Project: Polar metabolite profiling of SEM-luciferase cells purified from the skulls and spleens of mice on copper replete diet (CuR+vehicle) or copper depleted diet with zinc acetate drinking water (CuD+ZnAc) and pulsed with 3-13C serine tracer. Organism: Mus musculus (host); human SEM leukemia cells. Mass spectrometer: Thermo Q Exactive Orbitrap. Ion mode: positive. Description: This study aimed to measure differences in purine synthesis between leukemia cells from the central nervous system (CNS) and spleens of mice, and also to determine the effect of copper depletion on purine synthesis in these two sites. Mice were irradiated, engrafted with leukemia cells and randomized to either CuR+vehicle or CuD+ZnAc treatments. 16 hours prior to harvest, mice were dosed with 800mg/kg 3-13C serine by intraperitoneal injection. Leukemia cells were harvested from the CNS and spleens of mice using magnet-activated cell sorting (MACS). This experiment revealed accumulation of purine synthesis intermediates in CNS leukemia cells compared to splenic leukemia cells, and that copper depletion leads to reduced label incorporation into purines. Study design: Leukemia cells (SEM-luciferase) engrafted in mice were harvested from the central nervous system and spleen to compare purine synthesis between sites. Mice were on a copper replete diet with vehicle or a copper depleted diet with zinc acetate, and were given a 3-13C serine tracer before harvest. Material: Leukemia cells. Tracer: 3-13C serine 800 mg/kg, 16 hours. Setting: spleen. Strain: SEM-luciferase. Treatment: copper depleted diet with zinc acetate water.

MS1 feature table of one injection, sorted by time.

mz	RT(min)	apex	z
600.433	0.91	1.1e5	-
278.111	0.91	1.1e5	-
230.135	0.91	1.1e5	-
117.065	0.91	1.1e5	-
198.112	0.91	9.8e4	-
123.091	0.91	9.0e4	-
538.161	0.91	8.8e4	-
328.162	0.91	8.7e4	-
259.081	0.91	8.5e4	-
75.093	0.91	8.4e4	-
753.377	0.91	7.4e4	-
114.066	0.93	9.3e4	-
115.050	0.93	8.8e4	-
416.326	0.93	7.8e4	-
126.066	0.95	1.1e5	-
238.175	0.95	1.0e5	-
284.197	0.95	9.8e4	-
360.221	0.97	1.1e5	-
316.198	0.97	8.9e4	-
236.160	0.97	8.9e4	-
208.131	0.99	9.4e4	-
144.157	0.99	8.7e4	-
445.310	1.01	1.2e5	-
376.299	1.01	1.1e5	-
184.169	1.03	8.8e4	-
170.080	1.03	8.3e4	-
164.143	1.05	1.0e5	-
132.101	1.05	9.5e4	-
71.938	1.07	1.0e6	-
258.199	1.07	1.1e5	-
368.149	1.07	1.1e5	-
446.360	1.07	9.9e4	-
299.062	1.07	8.7e4	-
259.081	1.07	8.6e4	-
212.199	1.07	7.9e4	-
252.153	1.07	7.7e4	-
356.227	1.07	7.5e4	-
117.065	1.09	1.3e5	-
74.098	1.09	1.2e5	-
472.334	1.11	9.9e4	-
492.375	1.11	8.4e4	-
121.101	1.11	7.5e4	-
221.014	1.13	1.1e5	-
240.176	1.13	1.1e5	-
270.235	1.13	9.9e4	-
383.380	1.13	9.2e4	-
150.102	1.13	9.0e4	-
311.257	1.13	7.8e4	-
647.482	1.15	1.9e5	-
143.081	1.15	1.2e5	-
95.060	1.15	9.9e4	-
448.207	1.15	9.6e4	-
272.214	1.15	8.7e4	-
78.955	1.15	8.6e4	-
149.059	1.15	8.5e4	-
180.174	1.15	8.0e4	-
164.081	1.15	7.8e4	-
357.130	1.17	2.8e5	-
139.987	1.17	8.5e4	-
256.148	1.17	8.4e4	-
173.164	1.17	8.3e4	-
212.126	1.17	7.3e4	-
420.296	1.19	1.4e5	-
210.195	1.19	1.2e5	-
163.075	1.19	1.1e5	-
340.866	1.19	1.0e5	-
309.215	1.19	9.1e4	-
210.111	1.19	8.8e4	-
460.393	1.19	8.1e4	-
753.377	1.19	7.5e4	-
125.082	1.20	2.4e5	-
173.136	1.20	1.1e5	-
154.122	1.20	1.0e5	-
115.050	1.20	9.7e4	-
473.314	1.20	8.8e4	-
371.144	1.22	3.7e5	-
299.150	1.22	1.1e5	-
168.112	1.22	1.1e5	-
213.097	1.22	8.6e4	-
133.079	1.24	1.3e5	-
433.306	1.24	9.6e4	-
162.091	1.26	9.9e4	-
87.091	1.28	7.0e5	-
103.086	1.28	4.9e5	-
126.102	1.28	4.7e5	-
110.071	1.28	1.8e5	-
99.091	1.28	1.6e5	-
333.286	1.28	1.3e5	-
99.055	1.28	1.2e5	-
168.065	1.28	1.2e5	-
228.155	1.28	1.1e5	-
138.102	1.28	1.1e5	-
154.086	1.28	9.9e4	-
504.331	1.30	3.1e5	-
502.318	1.30	1.2e5	-
236.160	1.30	1.0e5	-
183.137	1.30	9.0e4	-
212.199	1.30	7.6e4	-
753.487	1.30	7.5e4	-
179.060	1.32	1.0e5	-
421.210	1.32	8.8e4	-
382.324	1.32	8.6e4	-
224.125	1.32	8.5e4	-
452.369	1.32	8.2e4	-
372.219	1.34	1.0e5	-
221.014	1.34	8.2e4	-
312.264	1.36	1.2e5	-
290.231	1.36	1.1e5	-
702.504	1.36	1.1e5	-
302.221	1.36	1.0e5	-
216.976	1.36	9.5e4	-
123.116	1.36	9.2e4	-
448.264	1.36	8.5e4	-
298.335	1.38	2.3e5	-
152.081	1.38	1.5e5	-
435.194	1.38	1.4e5	-
429.363	1.38	1.2e5	-
328.991	1.38	1.2e5	-
368.406	1.38	1.1e5	-
222.109	1.38	1.1e5	-
449.311	1.38	8.3e4	-
112.086	1.40	8.2e5	-
385.159	1.40	1.9e5	-
256.169	1.40	1.2e5	-
139.086	1.40	1.1e5	-
283.181	1.40	1.0e5	-
102.091	1.40	9.7e4	-
372.147	1.40	9.4e4	-
272.214	1.40	8.8e4	-
151.086	1.40	8.3e4	-
432.255	1.42	1.1e5	-
286.088	1.42	1.1e5	-
156.990	1.42	1.0e5	-
326.291	1.42	9.1e4	-
215.180	1.42	8.4e4	-
408.286	1.44	2.1e5	-
658.475	1.44	1.4e5	-
147.091	1.44	1.2e5	-
396.373	1.44	1.2e5	-
376.299	1.44	1.2e5	-
340.866	1.44	8.9e4	-
150.112	1.44	8.6e4	-
71.938	1.46	9.0e5	-
411.355	1.46	1.4e5	-
377.307	1.46	1.3e5	-
196.096	1.46	1.1e5	-
124.112	1.46	1.1e5	-
72.162	1.46	9.3e4	-
128.106	1.46	8.9e4	-
272.178	1.46	8.7e4	-
87.091	1.48	9.9e5	-
144.927	1.48	6.2e5	-
126.102	1.48	5.6e5	-
168.945	1.48	2.8e5	-
119.081	1.48	2.5e5	-
301.129	1.48	1.6e5	-
188.127	1.48	9.6e4	-
284.285	1.48	9.5e4	-
270.308	1.50	1.6e5	-
123.091	1.50	1.2e5	-
369.329	1.50	1.2e5	-
440.918	1.50	1.1e5	-
115.050	1.50	9.3e4	-
163.075	1.50	8.8e4	-
392.294	1.50	8.3e4	-
517.322	1.52	2.3e5	-
411.133	1.52	1.3e5	-
258.199	1.52	1.0e5	-
282.270	1.52	1.0e5	-
416.326	1.52	8.1e4	-
343.115	1.52	7.9e4	-
328.991	1.54	7.9e4	-
98.071	1.56	5.8e5	-
250.172	1.56	4.7e5	-
164.143	1.56	9.8e4	-
80.948	1.56	8.4e4	-
78.955	1.56	7.8e4	-
398.360	1.57	9.4e4	-
214.251	1.59	1.0e5	-
140.081	1.63	6.7e5	-
137.082	1.63	4.9e5	-
97.076	1.63	4.6e5	-
154.097	1.63	3.9e5	-
136.086	1.63	3.1e5	-
151.097	1.63	2.6e5	-
145.097	1.63	2.1e5	-
127.086	1.63	2.0e5	-
266.165	1.63	2.0e5	-
115.086	1.63	1.9e5	-
247.160	1.63	1.8e5	-
443.279	1.65	3.9e5	-
457.294	1.65	2.1e5	-
840.544	1.67	9.1e5	1
577.485	1.67	6.9e5	1
784.481	1.67	5.1e5	-
816.544	1.67	5.1e5	-
858.497	1.67	4.6e5	1
762.497	1.67	4.4e5	1
182.164	1.67	3.8e5	-
625.485	1.67	3.1e5	-
